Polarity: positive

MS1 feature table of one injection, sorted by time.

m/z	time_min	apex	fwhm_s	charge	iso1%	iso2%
660.631	16.71	3.6e1	3	-	-	-
595.601	16.71	3.2e1	13	-	-	-
623.643	16.71	2.1e1	5	-	-	-
689.682	16.71	1.8e1	4	-	-	-
671.647	16.71	1.5e1	4	-	-	-
554.573	16.72	4.1e1	9	-	-	-
273.176	16.72	3.4e1	6	-	-	-
662.666	16.72	3.4e1	3	-	-	-
600.544	16.72	2.3e1	3	-	-	-
520.490	16.72	1.8e1	5	-	-	-
574.537	16.73	2.8e1	11	-	-	-
579.569	16.73	2.8e1	8	-	-	-
614.549	16.73	2.4e1	4	-	-	-
560.522	16.73	2.4e1	8	-	-	-
217.117	16.73	2.3e1	5	-	-	-
517.452	16.73	1.0e1	8	-	-	-
464.444	16.73	6.9e0	3	-	-	-
515.445	16.73	6.1e0	6	-	-	-
522.510	16.74	2.2e1	4	-	-	-
569.585	16.74	1.8e1	5	-	-	-
521.486	16.74	1.7e1	5	-	-	-
437.339	16.74	8.1e0	3	-	-	-
524.539	16.74	2.7e1	4	-	-	-
660.649	16.74	2.6e1	2	-	-	-
577.562	16.74	2.5e1	10	-	-	-
551.533	16.74	2.3e1	4	-	-	-
655.586	16.74	1.2e1	7	-	-	-
157.090	16.74	1.1e1	8	-	-	-
139.991	16.74	1.0e1	5	-	-	-
618.602	16.75	4.1e1	3	-	-	-
624.643	16.75	3.4e1	8	1	43	-
704.700	16.75	2.2e1	4	-	-	-
644.601	16.75	2.1e1	6	-	-	-
724.705	16.75	1.2e1	4	-	-	-
729.703	16.75	1.0e1	4	-	-	-
714.730	16.75	9.1e0	5	-	-	-
502.445	16.75	5.1e0	5	-	-	-
658.635	16.76	2.4e1	4	-	-	-
617.588	16.76	2.4e1	10	-	-	-
546.502	16.76	1.9e1	7	-	-	-
265.975	16.76	1.9e1	3	-	-	-
716.713	16.76	1.6e1	3	-	-	-
536.528	16.77	3.2e1	7	-	-	-
553.558	16.77	2.7e1	9	-	-	-
694.706	16.77	2.6e1	7	-	-	-
422.361	16.77	7.5e0	5	-	-	-
465.426	16.77	6.1e0	4	-	-	-
636.642	16.78	3.8e1	7	-	-	-
633.619	16.78	2.9e1	9	-	-	-
549.519	16.78	2.4e1	14	-	-	-
550.207	16.78	2.3e1	4	-	-	-
523.522	16.78	1.9e1	7	-	-	-
596.626	16.79	3.9e1	5	-	-	-
602.568	16.79	3.8e1	3	-	-	-
642.602	16.79	2.4e1	7	-	-	-
672.643	16.79	2.4e1	4	-	-	-
684.642	16.79	2.1e1	6	-	-	-
512.526	16.79	2.0e1	4	-	-	-
545.487	16.79	1.6e1	9	-	-	-
551.197	16.79	1.3e1	3	-	-	-
718.719	16.79	1.6e1	5	-	-	-
105.959	16.79	1.3e1	5	-	-	-
129.995	16.79	1.1e1	6	-	-	-
667.582	16.79	8.4e0	6	-	-	-
538.545	16.80	2.9e1	4	-	-	-
522.500	16.80	2.6e1	6	-	-	-
427.314	16.80	6.1e0	4	-	-	-
338.353	16.81	4.1e1	3	-	-	-
537.518	16.81	2.3e1	5	-	-	-
539.531	16.81	2.2e1	7	-	-	-
250.186	16.81	1.8e1	5	-	-	-
547.502	16.81	1.6e1	7	-	-	-
644.613	16.82	3.1e1	3	-	-	-
607.599	16.82	3.0e1	3	-	-	-
638.667	16.82	2.9e1	5	-	-	-
633.631	16.82	2.1e1	6	-	-	-
570.603	16.82	2.0e1	6	-	-	-
550.539	16.83	3.3e1	3	-	-	-
531.487	16.83	8.8e0	5	-	-	-
650.669	16.84	4.0e1	8	-	-	-
648.646	16.84	3.9e1	7	-	-	-
646.627	16.84	3.8e1	10	-	-	-
614.573	16.84	2.2e1	4	-	-	-
566.578	16.85	3.6e1	6	-	-	-
676.670	16.85	3.2e1	4	-	-	-
182.200	16.85	2.9e1	4	-	-	-
643.604	16.85	2.4e1	7	-	-	-
520.501	16.85	1.8e1	5	-	-	-
730.741	16.85	1.1e1	6	-	-	-
546.510	16.85	2.2e1	3	-	-	-
535.506	16.85	1.9e1	7	-	-	-
547.520	16.85	1.6e1	5	-	-	-
170.101	16.85	1.3e1	9	-	-	-
597.511	16.85	1.0e1	4	-	-	-
674.652	16.86	3.5e1	8	-	-	-
523.506	16.86	2.2e1	6	-	-	-
534.510	16.86	1.9e1	3	-	-	-
708.681	16.86	1.7e1	4	-	-	-
681.630	16.86	1.6e1	6	-	-	-
532.504	16.86	1.3e1	5	-	-	-
505.454	16.86	1.2e1	5	-	-	-
149.938	16.86	8.8e0	4	-	-	-
581.584	16.87	2.7e1	5	-	-	-
149.026	16.87	1.7e1	4	-	-	-
399.316	16.87	1.7e1	6	-	-	-
559.509	16.87	1.6e1	5	-	-	-
641.548	16.87	1.1e1	5	-	-	-
452.410	16.87	1.0e1	5	-	-	-
616.588	16.88	3.9e1	6	-	-	-
603.562	16.88	2.9e1	16	-	-	-
512.529	16.88	2.3e1	7	-	-	-
577.541	16.88	2.1e1	3	-	-	-
498.514	16.88	1.8e1	7	-	-	-
436.366	16.88	1.2e1	6	-	-	-
561.514	16.89	2.4e1	5	-	-	-
579.578	16.89	2.3e1	2	-	-	-
103.962	16.89	2.2e1	10	-	-	-
682.710	16.89	1.2e1	4	-	-	-
338.347	16.90	4.2e1	3	-	-	-
658.644	16.90	3.7e1	4	-	-	-
615.571	16.90	2.5e1	4	-	-	-
406.337	16.90	1.7e1	3	-	-	-
655.586	16.90	1.5e1	3	-	-	-
273.179	16.90	4.1e1	5	-	-	-
540.567	16.90	2.9e1	6	-	-	-
591.574	16.90	2.9e1	10	-	-	-
673.645	16.90	2.4e1	2	-	-	-
710.693	16.90	1.6e1	5	-	-	-
571.483	16.90	1.5e1	4	-	-	-
712.693	16.90	1.4e1	4	-	-	-
331.217	16.90	1.3e1	5	-	-	-
359.241	16.90	1.3e1	6	-	-	-
173.082	16.90	1.0e1	5	-	-	-
124.094	16.90	9.1e0	4	-	-	-
589.543	16.91	2.6e1	5	-	-	-
548.540	16.91	2.5e1	5	-	-	-
654.645	16.91	2.5e1	5	-	-	-
537.528	16.91	2.4e1	6	-	-	-
534.520	16.91	2.3e1	4	-	-	-
492.469	16.91	1.0e1	11	-	-	-
477.425	16.91	9.1e0	4	-	-	-
112.115	16.91	8.8e0	5	-	-	-
662.668	16.92	3.6e1	8	-	-	-
660.654	16.92	3.6e1	7	-	-	-
565.555	16.92	3.0e1	8	-	-	-
731.713	16.92	1.1e1	5	-	-	-
666.693	16.93	3.2e1	5	-	-	-
522.512	16.93	2.6e1	6	-	-	-
631.600	16.93	1.6e1	5	-	-	-
158.967	16.93	1.3e1	10	-	-	-
355.285	16.93	1.3e1	6	-	-	-
147.938	16.93	8.9e0	8	-	-	-
715.178	16.93	7.1e0	3	-	-	-
550.537	16.94	3.4e1	4	-	-	-
577.554	16.94	3.1e1	4	-	-	-
556.562	16.94	1.8e1	4	-	-	-
637.656	16.94	1.8e1	4	-	-	-
423.364	16.94	6.1e0	4	-	-	-
638.682	16.95	2.1e1	4	-	-	-
129.992	16.95	2.0e1	8	-	-	-
626.673	16.95	1.2e1	4	-	-	-
742.741	16.95	1.0e1	7	-	-	-
714.666	16.95	1.7e1	3	-	-	-
645.608	16.96	1.8e1	3	-	-	-
613.535	16.96	1.5e1	4	-	-	-
544.486	16.96	1.4e1	6	-	-	-
492.458	16.96	8.6e0	4	-	-	-
603.572	16.97	2.9e1	4	-	-	-
534.509	16.97	2.5e1	5	-	-	-
545.498	16.97	1.8e1	5	-	-	-
627.557	16.97	1.3e1	5	-	-	-
688.670	16.98	1.9e1	4	-	-	-
173.139	16.98	1.5e1	5	-	-	-
193.164	16.99	3.5e1	4	-	-	-
175.150	16.99	3.1e1	4	-	-	-
211.174	16.99	2.6e1	3	-	-	-
209.161	16.99	2.2e1	4	-	-	-
267.185	16.99	2.2e1	4	-	-	-
408.338	16.99	1.8e1	3	-	-	-
102.093	16.99	1.6e1	4	-	-	-
265.976	16.99	1.3e1	3	-	-	-
229.204	17.00	2.7e1	3	-	-	-
697.659	17.00	2.4e1	5	-	-	-
572.522	17.00	2.0e1	4	-	-	-
691.700	17.00	1.6e1	4	-	-	-
360.334	17.01	3.9e1	5	-	-	-
602.565	17.02	3.5e1	4	-	-	-
597.626	17.02	2.2e1	6	-	-	-
149.028	17.02	1.6e1	8	-	-	-
505.446	17.03	9.1e0	5	-	-	-
489.427	17.03	8.8e0	2	-	-	-
552.550	17.04	4.2e1	6	-	-	-
666.672	17.04	4.1e1	4	-	-	-
638.669	17.04	3.4e1	3	-	-	-
718.710	17.04	2.9e1	6	-	-	-
514.547	17.04	1.7e1	3	-	-	-
170.108	17.04	1.4e1	6	-	-	-
707.730	17.04	1.3e1	4	-	-	-
355.285	17.04	9.8e0	3	-	-	-
692.709	17.05	2.6e1	6	-	-	-
